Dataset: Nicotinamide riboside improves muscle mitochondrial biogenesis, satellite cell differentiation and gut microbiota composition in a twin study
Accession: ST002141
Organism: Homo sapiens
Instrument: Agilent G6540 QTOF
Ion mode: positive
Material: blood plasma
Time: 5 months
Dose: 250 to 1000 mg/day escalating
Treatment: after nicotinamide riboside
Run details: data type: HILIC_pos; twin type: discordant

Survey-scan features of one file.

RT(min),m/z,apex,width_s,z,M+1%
10.43,199.132,5.7e2,11,-,-
10.43,316.321,4.4e2,16,-,-
10.45,145.076,7.6e2,5,-,-
10.46,222.113,1.5e3,18,-,-
10.46,129.102,6.3e2,24,-,-
10.46,428.342,4.9e2,6,-,-
10.47,422.327,4.0e2,12,-,-
10.48,203.064,7.0e2,3,-,-
10.48,225.132,7.0e2,23,-,-
10.48,239.085,6.5e2,2,-,-
10.48,153.137,3.8e2,6,-,-
10.50,223.116,3.8e2,10,-,-
10.51,166.122,7.0e2,2,-,-
10.51,178.107,5.3e2,5,-,-
10.51,296.211,4.2e2,7,-,-
10.52,152.099,4.4e2,12,-,-
10.52,185.127,4.3e2,9,-,-
10.52,214.253,4.2e2,21,-,-
10.52,358.367,4.2e2,12,-,-
10.52,398.374,3.9e2,6,-,-
10.53,256.177,7.5e2,7,-,-
10.53,208.133,6.7e2,18,-,-
10.53,226.160,6.0e2,4,-,-
10.53,172.956,5.5e2,10,-,-
10.53,145.985,4.3e2,8,-,-
10.54,124.040,4.8e2,20,-,-
10.54,325.201,4.7e2,18,-,-
10.54,150.126,3.9e2,7,-,-
10.54,374.359,3.7e2,9,-,-
10.55,395.168,5.5e2,13,-,-
10.55,251.152,4.0e2,2,-,-
10.56,196.154,5.4e2,8,-,-
10.56,210.164,4.4e2,7,-,-
10.56,211.087,4.3e2,10,-,-
10.57,437.346,1.0e3,20,-,-
10.57,147.054,3.8e2,4,-,-
10.58,103.074,4.9e2,10,-,-
10.59,168.123,1.9e3,24,1,17
10.59,295.212,1.6e3,27,-,-
10.59,125.107,1.6e3,18,-,-
10.59,226.167,5.3e2,4,-,-
10.59,372.345,4.6e2,7,-,-
10.59,90.935,4.6e2,14,-,-
10.59,199.127,4.5e2,4,-,-
10.60,212.149,1.5e3,10,-,-
10.60,312.239,5.0e2,10,-,-
10.60,199.141,4.4e2,4,-,-
10.61,281.195,1.1e3,9,-,-
10.61,142.097,7.1e2,26,-,-
10.61,209.103,3.9e2,3,-,-
10.62,193.143,1.1e3,33,-,-
10.62,196.128,8.3e2,7,-,-
10.62,89.060,6.5e2,7,-,-
10.62,312.363,5.0e2,7,-,-
10.62,157.133,4.6e2,8,-,-
10.62,279.161,4.4e2,7,-,-
10.62,240.178,4.4e2,6,-,-
10.63,239.149,1.2e3,29,-,-
10.63,182.985,1.2e3,11,-,-
10.63,382.378,9.6e2,7,-,-
10.63,298.223,5.1e2,13,-,-
10.64,382.381,1.1e3,5,-,-
10.64,281.197,8.0e2,12,-,-
10.64,238.169,5.2e2,4,-,-
10.64,178.120,3.9e2,7,-,-
10.65,237.170,1.5e3,20,-,-
10.65,199.136,6.2e2,4,-,-
10.65,155.083,6.0e2,7,-,-
10.65,114.066,5.4e2,14,-,-
10.66,256.175,7.2e2,21,-,-
10.66,209.137,7.1e2,12,-,-
10.66,139.049,4.7e2,5,-,-
10.67,309.227,1.1e3,18,-,-
10.67,210.135,5.2e2,12,-,-
10.67,138.055,4.3e2,6,-,-
10.68,150.113,9.2e2,5,-,-
10.68,179.127,7.2e2,9,-,-
10.68,273.252,5.9e2,4,-,-
10.68,197.128,5.7e2,3,-,-
10.68,161.071,5.4e2,10,-,-
10.69,193.144,1.4e3,14,-,-
10.69,143.117,5.7e2,3,-,-
10.69,133.085,4.2e2,6,-,-
10.70,708.509,2.1e3,6,1,54
10.70,223.154,1.7e3,16,-,-
10.70,109.076,1.4e3,25,-,-
10.70,226.178,6.8e2,6,-,-
10.70,694.496,6.7e2,4,-,-
10.70,707.492,6.5e2,5,-,-
10.70,203.061,5.0e2,8,-,-
10.70,237.234,4.4e2,14,-,-
10.70,267.179,4.2e2,10,-,-
10.70,183.109,4.0e2,7,-,-
10.71,251.185,9.5e2,21,-,-
10.71,182.138,4.2e2,13,-,-
10.72,565.567,2.3e3,6,1,52
10.72,196.126,8.7e2,20,-,-
10.72,540.444,7.3e2,4,-,-
10.72,593.596,6.6e2,7,-,-
10.72,610.621,4.3e2,4,-,-
10.73,165.111,1.2e3,11,-,-
10.73,364.339,6.7e2,5,-,-
10.73,742.623,4.4e2,5,-,-
10.73,728.601,4.2e2,3,-,-
10.73,756.630,3.8e2,4,-,-
10.74,522.600,5.9e2,4,-,-
10.74,600.467,4.5e2,10,-,-
10.74,243.286,4.1e2,5,-,-
10.75,726.621,5.1e2,4,-,-
10.75,351.330,3.9e2,10,-,-
10.76,224.130,1.4e3,4,-,-
10.76,244.190,8.6e2,5,-,-
10.76,513.417,3.9e2,6,-,-
10.77,527.436,8.4e2,2,-,-
10.77,550.626,4.2e2,5,-,-
10.77,377.323,4.2e2,6,-,-
10.78,172.956,6.2e2,18,-,-
10.78,237.231,4.7e2,4,-,-
10.79,336.321,7.9e2,6,-,-
10.81,279.157,6.0e2,6,-,-
10.81,710.207,4.8e2,2,-,-
10.82,277.200,4.9e2,5,-,-
10.82,665.453,4.6e2,2,-,-
10.82,425.360,3.9e2,7,-,-
10.83,251.155,6.4e2,10,-,-
10.84,147.055,4.4e2,12,-,-
10.84,396.360,4.0e2,6,-,-
10.85,700.628,7.3e2,8,1,72
10.85,257.225,3.8e2,7,-,-
10.86,409.372,5.8e2,3,-,-
10.86,133.084,4.6e2,4,-,-
10.86,768.710,4.3e2,7,-,-
10.87,683.602,7.1e2,7,-,-
10.88,137.071,7.6e2,7,-,-
10.88,848.772,5.1e2,8,-,-
10.88,334.309,4.7e2,7,-,-
10.89,148.112,4.5e2,6,-,-
10.90,822.749,6.6e2,4,-,-
10.90,796.734,5.6e2,10,-,-
10.90,209.142,4.9e2,5,-,-
10.90,902.817,4.3e2,6,-,-
10.91,824.768,6.7e2,5,-,-
10.91,850.778,4.4e2,9,-,-
10.91,243.207,3.8e2,4,-,-
10.92,319.290,3.7e2,7,-,-
10.93,239.082,9.9e2,8,-,-
10.94,162.129,5.4e2,6,-,-
10.94,255.206,4.6e2,6,-,-
10.96,112.039,7.7e2,4,-,-
10.96,665.454,5.0e2,5,-,-
10.97,529.459,4.0e2,6,-,-
10.99,234.222,6.9e2,7,-,-
11.00,309.299,7.2e2,11,-,-
11.00,123.055,6.6e2,10,-,-
11.01,172.133,3.8e2,4,-,-
11.02,658.508,1.1e3,13,-,-
11.02,381.340,8.4e2,18,-,-
11.02,162.066,3.8e2,6,-,-
11.03,239.081,9.3e2,6,-,-
11.03,277.200,5.8e2,7,-,-
11.03,364.307,5.4e2,14,-,-
11.03,193.145,4.5e2,4,-,-
11.03,498.400,3.7e2,5,-,-
11.04,114.055,7.3e2,7,-,-
11.04,230.175,6.4e2,20,-,-
11.04,256.178,6.1e2,4,-,-
11.04,484.408,5.3e2,9,-,-
11.04,528.435,5.2e2,9,-,-
11.04,542.429,4.7e2,12,-,-
11.04,423.349,4.5e2,10,-,-
11.04,240.194,4.4e2,6,-,-
11.05,243.206,7.3e2,4,-,-
11.05,325.201,5.7e2,12,-,-
11.05,110.060,5.4e2,5,-,-
11.05,228.227,5.2e2,6,-,-
11.05,547.404,5.1e2,6,-,-
11.05,392.289,5.1e2,27,-,-
11.05,224.129,4.6e2,7,-,-
11.06,196.128,4.8e2,9,-,-
11.06,484.382,3.9e2,6,-,-
11.07,604.384,1.8e3,18,1,38
11.07,508.543,5.1e2,6,-,-
11.07,298.044,5.0e2,5,-,-
11.07,688.517,4.3e2,6,-,-
11.07,208.169,4.1e2,12,-,-
11.08,203.065,1.0e3,12,-,-
11.08,152.117,8.8e2,29,-,-
11.08,318.024,4.7e2,3,-,-
11.08,349.293,3.8e2,6,-,-
11.09,538.538,8.8e2,10,-,-
11.09,64.015,7.0e2,7,-,-
11.10,111.055,8.5e2,9,-,-
11.11,366.373,9.1e2,26,-,-
11.11,230.173,5.5e2,13,-,-
11.11,306.279,4.9e2,12,-,-
11.12,214.181,8.0e2,7,-,-
11.12,300.202,7.6e2,12,-,-
11.12,309.295,6.7e2,9,-,-
11.12,410.342,6.0e2,2,-,-
11.12,200.165,5.8e2,10,-,-
